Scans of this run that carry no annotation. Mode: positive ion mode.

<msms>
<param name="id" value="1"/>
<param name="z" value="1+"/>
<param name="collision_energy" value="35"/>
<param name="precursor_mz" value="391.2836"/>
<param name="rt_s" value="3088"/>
<ions>
<Peak x="124.853" ab="34"/>
<Peak x="150.163" ab="43"/>
<Peak x="162.911" ab="100"/>
<Peak x="170.811" ab="64"/>
<Peak x="227.261" ab="49"/>
<Peak x="261.807" ab="91"/>
<Peak x="279.032" ab="25"/>
<Peak x="333.979" ab="64"/>
</ions>
</msms>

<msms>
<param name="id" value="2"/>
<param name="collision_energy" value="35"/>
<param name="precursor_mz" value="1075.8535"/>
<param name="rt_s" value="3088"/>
<ions>
<Peak x="357.254" ab="59"/>
<Peak x="720.510" ab="100"/>
<Peak x="812.106" ab="20"/>
<Peak x="856.666" ab="31"/>
</ions>
</msms>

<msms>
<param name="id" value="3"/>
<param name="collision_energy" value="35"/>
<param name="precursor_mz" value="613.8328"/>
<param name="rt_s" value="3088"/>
<ions>
<Peak x="330.313" ab="41"/>
<Peak x="367.278" ab="15"/>
<Peak x="425.809" ab="20"/>
<Peak x="483.580" ab="42"/>
<Peak x="559.037" ab="100"/>
</ions>
</msms>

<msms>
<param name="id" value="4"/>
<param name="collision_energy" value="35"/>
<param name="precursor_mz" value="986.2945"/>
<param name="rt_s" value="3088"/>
<ions>
<Peak x="943.238" ab="100"/>
</ions>
</msms>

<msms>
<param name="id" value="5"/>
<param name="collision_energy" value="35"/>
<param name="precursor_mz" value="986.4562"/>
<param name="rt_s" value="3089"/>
<ions>
<Peak x="325.078" ab="21"/>
<Peak x="742.808" ab="63"/>
<Peak x="743.531" ab="96"/>
<Peak x="864.912" ab="100"/>
<Peak x="968.002" ab="29"/>
<Peak x="969.639" ab="43"/>
</ions>
</msms>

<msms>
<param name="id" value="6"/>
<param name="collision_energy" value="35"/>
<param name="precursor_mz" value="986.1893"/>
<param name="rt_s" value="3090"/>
<ions>
<Peak x="521.121" ab="31"/>
<Peak x="561.006" ab="86"/>
<Peak x="792.489" ab="97"/>
<Peak x="949.782" ab="19"/>
<Peak x="963.118" ab="100"/>
</ions>
</msms>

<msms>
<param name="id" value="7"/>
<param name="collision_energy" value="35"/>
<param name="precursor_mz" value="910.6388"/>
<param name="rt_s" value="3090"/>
<ions>
<Peak x="398.371" ab="20"/>
<Peak x="634.259" ab="80"/>
<Peak x="831.116" ab="40"/>
<Peak x="846.886" ab="100"/>
<Peak x="892.082" ab="49"/>
<Peak x="892.724" ab="10"/>
</ions>
</msms>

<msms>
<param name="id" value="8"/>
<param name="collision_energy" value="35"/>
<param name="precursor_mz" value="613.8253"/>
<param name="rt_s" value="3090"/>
<ions>
<Peak x="386.856" ab="16"/>
<Peak x="415.181" ab="23"/>
<Peak x="450.556" ab="86"/>
<Peak x="595.330" ab="100"/>
</ions>
</msms>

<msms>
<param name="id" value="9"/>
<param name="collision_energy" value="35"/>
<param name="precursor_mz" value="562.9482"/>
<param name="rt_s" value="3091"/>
<ions>
<Peak x="173.864" ab="93"/>
<Peak x="437.443" ab="100"/>
</ions>
</msms>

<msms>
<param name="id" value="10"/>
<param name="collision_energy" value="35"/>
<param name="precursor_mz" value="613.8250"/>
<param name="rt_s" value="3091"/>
<ions>
<Peak x="295.857" ab="100"/>
<Peak x="476.892" ab="94"/>
<Peak x="578.501" ab="100"/>
</ions>
</msms>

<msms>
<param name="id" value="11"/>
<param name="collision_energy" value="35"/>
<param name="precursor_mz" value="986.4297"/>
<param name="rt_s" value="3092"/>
<ions>
<Peak x="668.551" ab="31"/>
<Peak x="719.696" ab="9"/>
<Peak x="799.630" ab="84"/>
<Peak x="820.493" ab="14"/>
<Peak x="864.408" ab="39"/>
<Peak x="872.214" ab="42"/>
<Peak x="897.679" ab="100"/>
<Peak x="899.981" ab="51"/>
<Peak x="911.572" ab="62"/>
<Peak x="921.593" ab="11"/>
<Peak x="967.568" ab="67"/>
</ions>
</msms>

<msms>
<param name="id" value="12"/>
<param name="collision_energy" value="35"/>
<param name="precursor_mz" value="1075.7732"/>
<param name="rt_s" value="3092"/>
<ions>
<Peak x="796.286" ab="100"/>
<Peak x="961.140" ab="55"/>
<Peak x="1034.839" ab="47"/>
</ions>
</msms>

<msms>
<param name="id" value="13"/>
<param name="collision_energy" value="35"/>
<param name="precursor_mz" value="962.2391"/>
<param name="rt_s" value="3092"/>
<ions>
<Peak x="924.791" ab="88"/>
<Peak x="926.063" ab="100"/>
</ions>
</msms>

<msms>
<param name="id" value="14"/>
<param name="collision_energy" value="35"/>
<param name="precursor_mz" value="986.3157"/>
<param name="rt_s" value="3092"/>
<ions>
<Peak x="811.830" ab="71"/>
<Peak x="847.264" ab="14"/>
<Peak x="880.244" ab="29"/>
<Peak x="928.482" ab="36"/>
<Peak x="937.542" ab="100"/>
<Peak x="962.910" ab="53"/>
<Peak x="977.764" ab="15"/>
</ions>
</msms>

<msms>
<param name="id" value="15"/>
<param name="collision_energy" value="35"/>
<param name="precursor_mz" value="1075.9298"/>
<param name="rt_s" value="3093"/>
<ions>
<Peak x="813.864" ab="37"/>
<Peak x="1037.355" ab="100"/>
<Peak x="1041.191" ab="26"/>
</ions>
</msms>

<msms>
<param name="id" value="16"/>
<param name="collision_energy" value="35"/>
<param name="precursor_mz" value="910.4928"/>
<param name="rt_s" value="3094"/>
<ions>
<Peak x="547.905" ab="15"/>
<Peak x="852.741" ab="100"/>
<Peak x="859.717" ab="7"/>
<Peak x="875.652" ab="37"/>
</ions>
</msms>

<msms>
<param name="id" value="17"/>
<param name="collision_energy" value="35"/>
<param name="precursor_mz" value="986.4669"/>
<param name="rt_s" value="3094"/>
<ions>
<Peak x="825.336" ab="49"/>
<Peak x="937.516" ab="78"/>
<Peak x="967.271" ab="18"/>
<Peak x="967.890" ab="100"/>
</ions>
</msms>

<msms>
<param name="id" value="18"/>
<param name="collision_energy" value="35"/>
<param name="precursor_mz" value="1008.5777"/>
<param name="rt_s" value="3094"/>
<ions>
<Peak x="366.426" ab="100"/>
<Peak x="991.170" ab="93"/>
</ions>
</msms>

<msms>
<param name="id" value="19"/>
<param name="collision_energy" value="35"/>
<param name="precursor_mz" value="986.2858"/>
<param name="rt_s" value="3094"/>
<ions>
<Peak x="611.469" ab="52"/>
<Peak x="754.469" ab="43"/>
<Peak x="786.949" ab="88"/>
<Peak x="819.115" ab="100"/>
<Peak x="873.770" ab="38"/>
<Peak x="961.557" ab="19"/>
</ions>
</msms>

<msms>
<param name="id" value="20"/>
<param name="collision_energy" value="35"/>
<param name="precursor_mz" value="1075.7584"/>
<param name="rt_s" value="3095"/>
<ions>
<Peak x="869.000" ab="100"/>
</ions>
</msms>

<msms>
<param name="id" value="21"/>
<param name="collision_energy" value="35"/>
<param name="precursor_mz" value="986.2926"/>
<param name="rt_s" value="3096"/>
<ions>
<Peak x="755.199" ab="31"/>
<Peak x="952.480" ab="100"/>
</ions>
</msms>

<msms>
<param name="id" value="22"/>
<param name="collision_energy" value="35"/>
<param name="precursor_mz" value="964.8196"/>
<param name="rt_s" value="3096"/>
<ions>
<Peak x="655.330" ab="24"/>
<Peak x="900.771" ab="58"/>
<Peak x="943.399" ab="100"/>
</ions>
</msms>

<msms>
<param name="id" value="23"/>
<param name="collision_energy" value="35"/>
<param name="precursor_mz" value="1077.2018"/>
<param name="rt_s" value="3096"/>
<ions>
<Peak x="419.836" ab="14"/>
<Peak x="936.610" ab="14"/>
<Peak x="963.794" ab="28"/>
<Peak x="1068.746" ab="100"/>
</ions>
</msms>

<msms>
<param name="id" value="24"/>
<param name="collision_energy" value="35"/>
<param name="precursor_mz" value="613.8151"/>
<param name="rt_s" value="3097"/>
<ions>
<Peak x="302.278" ab="19"/>
<Peak x="394.173" ab="34"/>
<Peak x="396.811" ab="33"/>
<Peak x="415.384" ab="47"/>
<Peak x="429.073" ab="53"/>
<Peak x="455.517" ab="26"/>
<Peak x="480.073" ab="30"/>
<Peak x="485.121" ab="55"/>
<Peak x="501.271" ab="85"/>
<Peak x="522.979" ab="90"/>
<Peak x="595.163" ab="100"/>
<Peak x="596.077" ab="45"/>
<Peak x="607.517" ab="48"/>
</ions>
</msms>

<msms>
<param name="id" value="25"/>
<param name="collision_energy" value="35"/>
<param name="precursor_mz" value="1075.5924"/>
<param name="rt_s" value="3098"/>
<ions>
<Peak x="431.827" ab="6"/>
<Peak x="841.511" ab="12"/>
<Peak x="922.226" ab="12"/>
<Peak x="989.983" ab="15"/>
<Peak x="1012.662" ab="78"/>
<Peak x="1017.120" ab="15"/>
<Peak x="1035.690" ab="100"/>
<Peak x="1057.832" ab="40"/>
</ions>
</msms>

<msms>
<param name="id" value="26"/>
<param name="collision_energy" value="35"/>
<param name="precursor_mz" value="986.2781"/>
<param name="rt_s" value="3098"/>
<ions>
<Peak x="825.447" ab="100"/>
<Peak x="828.629" ab="51"/>
<Peak x="829.565" ab="42"/>
<Peak x="839.919" ab="37"/>
<Peak x="902.040" ab="53"/>
<Peak x="917.802" ab="69"/>
<Peak x="951.208" ab="19"/>
<Peak x="956.316" ab="99"/>
<Peak x="967.218" ab="19"/>
<Peak x="969.140" ab="43"/>
<Peak x="970.155" ab="50"/>
<Peak x="977.590" ab="40"/>
</ions>
</msms>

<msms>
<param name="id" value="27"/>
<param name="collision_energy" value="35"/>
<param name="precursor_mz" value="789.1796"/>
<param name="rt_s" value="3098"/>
<ions>
<Peak x="362.467" ab="100"/>
</ions>
</msms>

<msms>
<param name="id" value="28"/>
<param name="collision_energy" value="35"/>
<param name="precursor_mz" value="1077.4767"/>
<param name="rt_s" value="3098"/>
<ions>
<Peak x="617.112" ab="70"/>
<Peak x="655.457" ab="100"/>
<Peak x="743.922" ab="73"/>
</ions>
</msms>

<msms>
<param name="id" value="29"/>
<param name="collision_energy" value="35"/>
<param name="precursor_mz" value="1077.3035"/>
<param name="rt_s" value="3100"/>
<ions>
<Peak x="804.427" ab="100"/>
</ions>
</msms>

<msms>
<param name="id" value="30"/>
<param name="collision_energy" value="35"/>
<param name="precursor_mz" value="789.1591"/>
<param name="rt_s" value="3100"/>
<ions>
<Peak x="452.235" ab="100"/>
<Peak x="771.235" ab="84"/>
</ions>
</msms>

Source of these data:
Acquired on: LTQ-FT (Thermo Fisher Scientific)
Run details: a blank or control run
Dataset: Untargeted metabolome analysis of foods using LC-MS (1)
